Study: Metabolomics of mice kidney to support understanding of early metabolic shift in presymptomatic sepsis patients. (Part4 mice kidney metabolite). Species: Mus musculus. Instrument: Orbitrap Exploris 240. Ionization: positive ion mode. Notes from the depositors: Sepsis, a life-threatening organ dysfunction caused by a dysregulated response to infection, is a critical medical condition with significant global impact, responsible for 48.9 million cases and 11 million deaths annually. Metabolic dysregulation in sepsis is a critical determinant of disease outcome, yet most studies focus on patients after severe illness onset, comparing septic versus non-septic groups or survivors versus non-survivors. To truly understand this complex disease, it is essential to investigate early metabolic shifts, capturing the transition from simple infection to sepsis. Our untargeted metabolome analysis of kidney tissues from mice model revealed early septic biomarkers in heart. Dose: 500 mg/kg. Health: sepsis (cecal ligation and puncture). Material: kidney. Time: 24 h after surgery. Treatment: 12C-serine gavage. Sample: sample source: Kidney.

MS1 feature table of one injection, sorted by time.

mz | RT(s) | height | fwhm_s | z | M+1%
189.112 | 488 | 7.4e5 | 3 | - | -
129.055 | 488 | 7.2e5 | 3 | - | -
430.347 | 488 | 5.6e5 | 3 | - | -
706.329 | 488 | 5.3e5 | 3 | - | -
253.180 | 488 | 4.4e5 | 6 | - | -
177.127 | 488 | 3.8e5 | 4 | - | -
111.044 | 488 | 3.0e5 | 3 | - | -
149.132 | 488 | 2.9e5 | 3 | - | -
219.174 | 488 | 2.6e5 | 9 | - | -
135.117 | 489 | 4.1e5 | 5 | - | -
153.127 | 489 | 3.0e5 | 4 | - | -
149.060 | 489 | 3.0e5 | 3 | - | -
200.237 | 489 | 2.7e5 | 3 | - | -
253.141 | 489 | 2.7e5 | 5 | - | -
221.117 | 490 | 1.2e6 | 3 | - | -
278.209 | 490 | 1.2e6 | 4 | - | -
290.269 | 490 | 1.0e6 | 3 | - | -
277.180 | 490 | 9.2e5 | 3 | - | -
310.235 | 490 | 9.2e5 | 3 | - | -
135.080 | 490 | 8.9e5 | 3 | - | -
201.127 | 490 | 4.8e5 | 3 | - | -
149.096 | 490 | 4.7e5 | 3 | - | -
294.206 | 490 | 4.1e5 | 3 | - | -
387.193 | 490 | 4.1e5 | 3 | - | -
347.125 | 493 | 1.4e6 | 5 | 1 | 25
311.128 | 493 | 5.3e5 | 3 | - | -
223.075 | 493 | 3.2e5 | 3 | - | -
451.353 | 493 | 2.8e5 | 3 | - | -
230.248 | 493 | 4.0e5 | 4 | - | -
163.039 | 494 | 4.3e5 | 5 | - | -
149.023 | 495 | 1.3e6 | 5 | - | -
239.162 | 495 | 1.1e6 | 5 | - | -
177.055 | 495 | 6.7e5 | 3 | - | -
667.916 | 495 | 4.7e5 | 3 | - | -
251.127 | 495 | 4.3e5 | 3 | - | -
203.143 | 495 | 4.1e5 | 4 | - | -
579.362 | 495 | 1.9e6 | 3 | 2 | 57
623.388 | 495 | 1.5e6 | 3 | 2 | 56
601.876 | 495 | 1.3e6 | 3 | - | -
111.117 | 495 | 9.1e5 | 5 | - | -
304.300 | 495 | 7.3e5 | 3 | - | -
263.082 | 495 | 4.9e5 | 4 | - | -
535.335 | 496 | 1.8e6 | 3 | - | -
557.349 | 496 | 1.8e6 | 4 | 2 | 69
513.322 | 496 | 1.7e6 | 3 | 2 | 54
229.143 | 496 | 9.5e5 | 3 | - | -
99.008 | 496 | 4.3e5 | 3 | - | -
343.209 | 496 | 2.8e5 | 4 | - | -
353.049 | 496 | 2.6e5 | 3 | - | -
491.309 | 497 | 1.4e6 | 3 | 2 | 53
337.075 | 497 | 1.4e6 | 3 | 1 | 22
315.093 | 497 | 1.3e6 | 3 | - | -
469.296 | 497 | 1.1e6 | 3 | - | -
224.062 | 497 | 9.1e5 | 3 | - | -
299.062 | 497 | 8.7e5 | 3 | - | -
332.120 | 497 | 8.6e5 | 3 | - | -
225.061 | 497 | 7.2e5 | 3 | - | -
298.082 | 497 | 6.9e5 | 3 | - | -
430.888 | 497 | 4.7e5 | 3 | - | -
299.078 | 497 | 4.4e5 | 3 | - | -
428.892 | 497 | 3.3e5 | 2 | - | -
432.886 | 497 | 3.1e5 | 3 | - | -
288.290 | 497 | 1.5e6 | 3 | 1 | 17
268.227 | 497 | 6.6e5 | 4 | - | -
744.453 | 497 | 5.5e5 | 3 | - | -
700.427 | 497 | 5.0e5 | 3 | - | -
832.507 | 497 | 4.9e5 | 3 | - | -
656.401 | 497 | 4.2e5 | 3 | - | -
290.209 | 497 | 2.5e5 | 5 | - | -
325.201 | 499 | 6.4e5 | 3 | - | -
567.365 | 499 | 3.0e5 | 3 | - | -
163.977 | 499 | 1.7e6 | 3 | - | -
645.401 | 499 | 1.3e6 | 4 | 2 | 71
667.414 | 499 | 8.4e5 | 3 | 2 | 63
689.427 | 499 | 5.3e5 | 4 | 2 | 52
185.154 | 499 | 4.8e5 | 3 | - | -
485.811 | 499 | 4.4e5 | 3 | - | -
167.143 | 499 | 3.5e5 | 3 | - | -
153.127 | 500 | 4.4e5 | 3 | - | -
337.271 | 500 | 4.0e5 | 12 | - | -
249.183 | 501 | 1.7e6 | 3 | 1 | 18
209.190 | 501 | 1.4e6 | 3 | 1 | 14
191.179 | 501 | 1.2e6 | 4 | 1 | 15
310.201 | 501 | 6.6e5 | 3 | - | -
135.117 | 501 | 6.3e5 | 4 | - | -
265.156 | 501 | 3.2e5 | 4 | - | -
964.586 | 501 | 3.8e5 | 3 | - | -
277.180 | 501 | 2.9e5 | 4 | - | -
307.248 | 501 | 2.6e5 | 5 | - | -
447.283 | 502 | 2.1e6 | 4 | 2 | 53
832.506 | 502 | 1.4e6 | 3 | 1 | 47
425.270 | 502 | 1.4e6 | 3 | 2 | 51
294.206 | 502 | 1.0e6 | 3 | - | -
876.531 | 502 | 9.5e5 | 3 | 1 | 44
920.559 | 502 | 5.9e5 | 3 | 1 | 53
272.258 | 502 | 4.7e5 | 3 | - | -
221.117 | 502 | 4.3e5 | 4 | - | -
288.253 | 502 | 2.8e5 | 5 | - | -
700.427 | 503 | 2.3e6 | 3 | 1 | 39
744.454 | 503 | 2.1e6 | 3 | 1 | 47
788.480 | 503 | 1.6e6 | 3 | 1 | 47
231.159 | 503 | 1.5e6 | 4 | 1 | 12
175.096 | 503 | 7.3e5 | 3 | - | -
403.257 | 503 | 7.2e5 | 4 | 2 | 41
269.173 | 503 | 4.7e5 | 3 | - | -
119.034 | 503 | 4.1e5 | 3 | - | -
656.401 | 503 | 2.1e6 | 3 | 1 | 39
612.375 | 503 | 1.7e6 | 3 | 1 | 38
568.348 | 503 | 1.3e6 | 3 | 1 | 34
524.322 | 503 | 8.2e5 | 3 | 1 | 42
480.296 | 503 | 6.1e5 | 3 | - | -
436.270 | 503 | 4.3e5 | 3 | - | -
309.206 | 504 | 1.8e6 | 3 | - | -
367.257 | 505 | 4.2e5 | 3 | - | -
86.060 | 505 | 2.6e5 | 4 | - | -
239.164 | 506 | 1.5e6 | 3 | 1 | 16
256.191 | 506 | 3.9e5 | 3 | - | -
330.228 | 506 | 3.3e5 | 3 | - | -
165.091 | 506 | 2.5e5 | 5 | - | -
310.201 | 507 | 7.2e5 | 3 | - | -
205.159 | 507 | 7.0e5 | 3 | - | -
183.102 | 507 | 4.6e5 | 5 | - | -
135.080 | 507 | 4.5e5 | 4 | - | -
368.301 | 507 | 4.0e5 | 3 | - | -
301.249 | 508 | 5.9e5 | 3 | - | -
291.196 | 509 | 1.1e6 | 3 | 1 | 20
331.188 | 509 | 9.4e5 | 3 | 1 | 16
165.055 | 509 | 3.5e5 | 3 | - | -
253.143 | 509 | 2.8e5 | 5 | - | -
365.278 | 510 | 8.6e5 | 4 | 1 | 24
240.232 | 510 | 3.8e5 | 4 | - | -
186.185 | 511 | 3.2e5 | 4 | - | -
203.107 | 511 | 1.7e6 | 3 | 1 | 15
221.117 | 511 | 1.2e6 | 4 | 1 | 14
280.248 | 511 | 7.7e5 | 4 | - | -
238.144 | 511 | 6.5e5 | 3 | - | -
263.222 | 511 | 5.1e5 | 4 | - | -
294.206 | 511 | 3.9e5 | 4 | - | -
315.136 | 511 | 3.8e5 | 3 | - | -
354.285 | 512 | 2.0e6 | 3 | 1 | 18
320.243 | 512 | 3.2e5 | 7 | - | -
230.211 | 513 | 3.8e5 | 4 | - | -
163.977 | 517 | 1.6e6 | 3 | - | -
235.169 | 517 | 1.1e6 | 3 | - | -
294.920 | 517 | 3.1e5 | 6 | - | -
256.300 | 517 | 8.8e5 | 5 | 1 | 15
267.157 | 520 | 8.1e5 | 3 | - | -
129.055 | 520 | 5.7e5 | 3 | - | -
189.112 | 520 | 5.6e5 | 3 | - | -
87.044 | 520 | 5.1e5 | 4 | - | -
101.060 | 520 | 2.9e5 | 5 | - | -
332.279 | 521 | 5.4e5 | 3 | - | -
337.235 | 521 | 5.0e5 | 3 | - | -
382.295 | 522 | 4.4e5 | 3 | - | -
297.242 | 522 | 4.3e5 | 4 | - | -
279.232 | 522 | 4.2e5 | 3 | - | -
315.253 | 522 | 3.2e5 | 3 | - | -
315.264 | 522 | 7.9e5 | 6 | 1 | 19
186.185 | 524 | 2.7e5 | 3 | - | -
698.264 | 524 | 2.7e5 | 47 | - | -
189.073 | 525 | 1.5e6 | 70 | - | -
163.075 | 525 | 2.9e5 | 4 | - | -
682.291 | 526 | 5.7e5 | 59 | - | -
219.174 | 526 | 4.8e5 | 7 | - | -
212.201 | 526 | 4.8e5 | 3 | - | -
279.204 | 526 | 3.5e5 | 3 | - | -
353.266 | 526 | 3.5e5 | 60 | - | -
177.127 | 526 | 3.4e5 | 6 | - | -
211.109 | 526 | 3.2e5 | 5 | - | -
444.362 | 527 | 1.6e6 | 5 | 1 | 33
170.118 | 527 | 3.1e5 | 87 | - | -
269.211 | 527 | 2.8e5 | 4 | - | -
451.276 | 528 | 1.2e6 | 5 | - | -
613.169 | 528 | 4.1e5 | 5 | - | -
313.274 | 528 | 2.5e5 | 8 | - | -
91.738 | 528 | 1.8e6 | 3 | - | -
863.587 | 528 | 1.8e6 | 3 | 1 | 56
93.628 | 528 | 1.4e6 | 3 | - | -
93.853 | 528 | 1.0e6 | 3 | - | -
413.320 | 528 | 1.0e6 | 3 | - | -
91.849 | 528 | 9.2e5 | 3 | - | -
581.233 | 528 | 7.6e5 | 5 | - | -
868.657 | 528 | 7.1e5 | 3 | 1 | 59
503.290 | 528 | 6.2e5 | 5 | - | -
513.245 | 528 | 6.0e5 | 3 | - | -
646.436 | 528 | 5.9e5 | 2 | - | -
394.303 | 528 | 5.1e5 | 3 | - | -
901.534 | 528 | 4.1e5 | 3 | - | -
668.418 | 528 | 3.5e5 | 3 | - | -
304.175 | 528 | 3.1e5 | 5 | - | -
158.027 | 528 | 2.8e5 | 79 | - | -
376.293 | 529 | 2.1e6 | 3 | - | -
879.552 | 529 | 2.0e6 | 3 | 1 | 61
467.239 | 529 | 2.0e6 | 3 | 1 | 38
540.269 | 529 | 1.6e6 | 4 | 1 | 40
315.301 | 529 | 1.5e6 | 3 | - | -
203.086 | 529 | 1.4e6 | 3 | - | -
94.180 | 529 | 1.1e6 | 3 | - | -
213.149 | 529 | 8.4e5 | 4 | - | -
824.627 | 529 | 7.5e5 | 3 | - | -
657.428 | 529 | 7.4e5 | 3 | 2 | 106
412.336 | 529 | 7.2e5 | 3 | - | -
497.272 | 529 | 5.9e5 | 3 | - | -
94.292 | 529 | 5.8e5 | 3 | - | -
107.588 | 529 | 5.4e5 | 3 | - | -
457.358 | 529 | 4.6e5 | 5 | - | -
474.354 | 529 | 3.9e5 | 5 | - | -
499.264 | 529 | 3.6e5 | 3 | - | -
427.327 | 529 | 3.4e5 | 3 | - | -
878.546 | 529 | 3.1e5 | 4 | - | -
783.553 | 530 | 1.8e6 | 3 | 1 | 43
267.172 | 530 | 7.0e5 | 3 | - | -
316.321 | 530 | 6.8e5 | 3 | - | -
452.280 | 530 | 3.7e5 | 5 | - | -
257.211 | 530 | 1.1e6 | 4 | - | -
778.598 | 530 | 8.5e5 | 3 | - | -
349.259 | 530 | 7.1e5 | 3 | - | -
366.285 | 531 | 8.3e5 | 3 | - | -
248.258 | 531 | 5.5e5 | 3 | - | -
310.201 | 531 | 3.9e5 | 3 | - | -
239.070 | 531 | 3.0e5 | 3 | - | -
660.309 | 531 | 2.7e5 | 35 | - | -
310.311 | 532 | 1.2e6 | 12 | 1 | 26
335.126 | 532 | 1.1e6 | 3 | - | -
387.214 | 532 | 5.3e5 | 3 | - | -
163.039 | 532 | 1.8e6 | 5 | 1 | 10
195.102 | 532 | 5.2e5 | 3 | - | -
265.216 | 532 | 5.1e5 | 5 | - | -
266.209 | 533 | 1.3e6 | 3 | - | -
223.097 | 533 | 4.2e5 | 3 | - | -
332.292 | 533 | 2.9e5 | 7 | - | -
269.248 | 534 | 5.3e5 | 4 | - | -
130.159 | 534 | 2.6e5 | 82 | - | -
309.119 | 534 | 2.7e5 | 3 | - | -
163.977 | 535 | 6.9e5 | 9 | - | -
378.249 | 535 | 2.5e5 | 3 | - | -
361.222 | 536 | 1.8e6 | 4 | 1 | 19
383.204 | 536 | 8.4e5 | 3 | 1 | 19
129.055 | 536 | 6.1e5 | 3 | - | -
203.128 | 536 | 4.2e5 | 5 | - | -
281.173 | 536 | 3.8e5 | 4 | - | -
217.143 | 536 | 2.9e5 | 9 | - | -
223.064 | 536 | 1.5e6 | 3 | - | -
222.183 | 536 | 1.5e6 | 3 | - | -
167.055 | 536 | 1.1e6 | 3 | - | -
371.101 | 536 | 8.7e5 | 3 | 1 | 37
298.082 | 536 | 6.6e5 | 3 | - | -
299.062 | 536 | 4.8e5 | 3 | - | -
299.079 | 536 | 4.2e5 | 3 | - | -
411.094 | 536 | 4.0e5 | 3 | - | -
149.045 | 536 | 3.5e5 | 3 | - | -
181.071 | 536 | 3.2e5 | 3 | - | -
698.264 | 536 | 2.9e5 | 12 | - | -
317.115 | 538 | 5.9e5 | 3 | - | -
181.049 | 538 | 4.5e5 | 3 | - | -
233.211 | 539 | 4.8e5 | 4 | - | -
359.290 | 539 | 2.7e5 | 5 | - | -
332.331 | 539 | 2.8e5 | 3 | - | -
185.117 | 540 | 2.0e6 | 4 | 1 | 11
360.324 | 540 | 5.0e5 | 13 | 1 | 26
381.297 | 540 | 3.7e5 | 11 | - | -
129.055 | 540 | 3.5e5 | 5 | - | -
399.235 | 541 | 7.0e5 | 5 | 1 | 24
277.237 | 541 | 2.5e5 | 4 | - | -
359.243 | 541 | 3.0e5 | 4 | - | -
271.227 | 542 | 1.3e6 | 5 | 1 | 19
285.242 | 542 | 7.6e5 | 5 | - | -
293.209 | 542 | 3.4e5 | 3 | - | -
275.258 | 543 | 6.0e5 | 4 | - | -
292.285 | 543 | 5.7e5 | 4 | - | -
355.215 | 543 | 3.3e5 | 3 | - | -
275.222 | 543 | 6.5e5 | 4 | - | -
233.190 | 544 | 2.1e6 | 3 | 1 | 18
392.281 | 544 | 4.8e5 | 5 | - | -
163.112 | 544 | 2.9e5 | 7 | - | -
274.274 | 544 | 2.7e5 | 22 | - | -
380.301 | 545 | 1.6e6 | 5 | 1 | 24
719.492 | 545 | 7.1e5 | 4 | 1 | 51
406.297 | 545 | 4.1e5 | 3 | - | -
415.248 | 545 | 3.1e5 | 5 | - | -
397.237 | 545 | 5.8e5 | 6 | - | -
357.245 | 545 | 4.5e5 | 5 | - | -
833.450 | 546 | 3.6e5 | 8 | - | -
711.783 | 546 | 3.1e5 | 5 | - | -
321.167 | 547 | 6.7e5 | 4 | - | -
200.201 | 547 | 1.2e6 | 5 | - | -
297.083 | 547 | 5.9e5 | 5 | - | -
421.323 | 549 | 7.5e5 | 4 | - | -
363.320 | 549 | 5.5e5 | 3 | - | -
423.241 | 550 | 6.4e5 | 3 | - | -
790.537 | 550 | 5.8e5 | 7 | - | -
467.205 | 550 | 3.0e5 | 3 | - | -
443.205 | 551 | 2.1e6 | 4 | 1 | 20
336.311 | 551 | 1.9e6 | 3 | - | -
416.268 | 551 | 1.0e6 | 3 | - | -
421.223 | 551 | 9.7e5 | 4 | - | -
319.284 | 551 | 8.8e5 | 3 | - | -
459.179 | 551 | 7.3e5 | 4 | - | -
247.227 | 551 | 7.2e5 | 7 | - | -
749.666 | 551 | 5.6e5 | 3 | 1 | 58
785.480 | 551 | 4.4e5 | 7 | - | -
835.804 | 551 | 3.9e5 | 6 | - | -
793.145 | 551 | 3.6e5 | 5 | - | -
790.316 | 551 | 3.3e5 | 8 | - | -
887.851 | 551 | 2.6e5 | 4 | - | -
746.352 | 551 | 1.3e6 | 9 | - | -
675.700 | 551 | 1.1e6 | 4 | 1 | 41
675.557 | 551 | 1.0e6 | 10 | - | -
675.797 | 551 | 4.7e5 | 9 | - | -
887.603 | 551 | 4.5e5 | 10 | - | -
838.853 | 551 | 4.1e5 | 5 | - | -
353.266 | 551 | 3.9e5 | 7 | - | -
708.587 | 551 | 3.5e5 | 6 | - | -
748.928 | 551 | 3.4e5 | 16 | - | -
945.643 | 551 | 2.7e5 | 5 | - | -
746.827 | 552 | 1.2e6 | 8 | - | -
291.253 | 552 | 1.1e6 | 8 | - | -
710.335 | 552 | 1.0e6 | 5 | - | -
749.138 | 552 | 6.2e5 | 4 | - | -
308.280 | 552 | 6.2e5 | 6 | - | -
427.267 | 552 | 5.8e5 | 4 | - | -
790.480 | 552 | 3.7e5 | 7 | - | -
440.358 | 552 | 3.3e5 | 6 | - | -
748.772 | 552 | 3.2e5 | 9 | - | -
786.928 | 552 | 2.9e5 | 7 | - | -
834.686 | 553 | 6.2e5 | 12 | - | -
708.535 | 553 | 5.8e5 | 6 | 2 | 122
742.823 | 553 | 3.0e5 | 7 | - | -
382.837 | 553 | 2.5e5 | 24 | - | -
834.510 | 553 | 1.6e6 | 9 | 1 | 64
273.185 | 553 | 1.3e6 | 4 | - | -
710.484 | 553 | 1.3e6 | 8 | - | -
747.721 | 553 | 1.1e6 | 10 | - | -
749.402 | 553 | 8.5e5 | 5 | - | -
788.373 | 553 | 8.2e5 | 12 | - | -
749.296 | 553 | 7.2e5 | 9 | - | -
711.982 | 553 | 6.1e5 | 8 | - | -
352.306 | 553 | 5.2e5 | 9 | - | -
255.232 | 553 | 4.1e5 | 11 | - | -
396.332 | 553 | 3.4e5 | 7 | - | -
788.262 | 554 | 1.4e6 | 5 | 1 | 72
945.511 | 554 | 1.0e6 | 5 | - | -
945.243 | 554 | 9.7e5 | 5 | 3 | 101
749.560 | 554 | 6.8e5 | 10 | - | -
791.146 | 554 | 6.1e5 | 9 | - | -
745.720 | 554 | 5.7e5 | 10 | - | -
746.986 | 554 | 5.3e5 | 10 | - | -
837.625 | 554 | 5.1e5 | 7 | - | -
335.279 | 554 | 4.8e5 | 9 | - | -
745.561 | 554 | 4.7e5 | 7 | - | -
713.032 | 554 | 4.5e5 | 5 | - | -
837.152 | 554 | 4.1e5 | 5 | - | -
833.390 | 554 | 3.9e5 | 8 | - | -
837.330 | 554 | 3.7e5 | 7 | - | -
946.977 | 554 | 3.5e5 | 7 | - | -
710.685 | 554 | 3.3e5 | 3 | - | -
830.036 | 554 | 3.2e5 | 10 | - | -
705.682 | 554 | 3.1e5 | 5 | - | -
709.185 | 555 | 2.2e6 | 10 | 1 | 32
834.099 | 555 | 1.8e6 | 10 | 1 | 17
789.148 | 555 | 1.4e6 | 5 | - | -
746.879 | 555 | 1.4e6 | 5 | 1 | 49
886.541 | 555 | 1.3e6 | 4 | 1 | 33
709.536 | 555 | 1.2e6 | 9 | - | -
834.629 | 555 | 1.1e6 | 5 | - | -
675.416 | 555 | 9.8e5 | 8 | 3 | 65
790.866 | 555 | 8.6e5 | 8 | 2 | 57
945.310 | 555 | 8.3e5 | 10 | - | -
788.426 | 555 | 7.4e5 | 7 | - | -
787.032 | 555 | 6.2e5 | 4 | - | -
835.746 | 555 | 6.2e5 | 9 | - | -
887.915 | 555 | 6.0e5 | 7 | - | -
946.909 | 555 | 6.0e5 | 11 | - | -
711.383 | 555 | 5.7e5 | 9 | - | -
712.981 | 555 | 5.7e5 | 5 | - | -
790.369 | 555 | 5.4e5 | 7 | - | -
750.451 | 555 | 5.1e5 | 10 | - | -
946.709 | 555 | 4.8e5 | 12 | - | -
745.822 | 555 | 4.3e5 | 13 | - | -
745.459 | 555 | 4.2e5 | 7 | - | -
830.097 | 555 | 4.1e5 | 10 | - | -
749.771 | 555 | 3.4e5 | 6 | - | -
104.963 | 555 | 3.4e5 | 47 | - | -
834.451 | 555 | 2.2e6 | 10 | 1 | 37
886.292 | 555 | 2.0e6 | 7 | - | -
359.243 | 555 | 1.9e6 | 5 | 1 | 25
886.417 | 555 | 1.9e6 | 5 | - | -
886.167 | 555 | 1.6e6 | 8 | 2 | 74
709.135 | 555 | 1.6e6 | 12 | - | -
886.229 | 555 | 1.4e6 | 5 | - | -
834.569 | 555 | 1.3e6 | 8 | 1 | 70
945.443 | 555 | 1.3e6 | 7 | - | -
945.176 | 555 | 1.3e6 | 5 | - | -
487.231 | 555 | 1.1e6 | 4 | - | -
394.280 | 555 | 1.1e6 | 5 | - | -
790.979 | 555 | 1.0e6 | 4 | - | -
787.705 | 555 | 9.8e5 | 8 | - | -
835.628 | 555 | 9.7e5 | 7 | - | -
787.648 | 555 | 9.7e5 | 5 | - | -
749.506 | 555 | 9.6e5 | 4 | 1 | 60
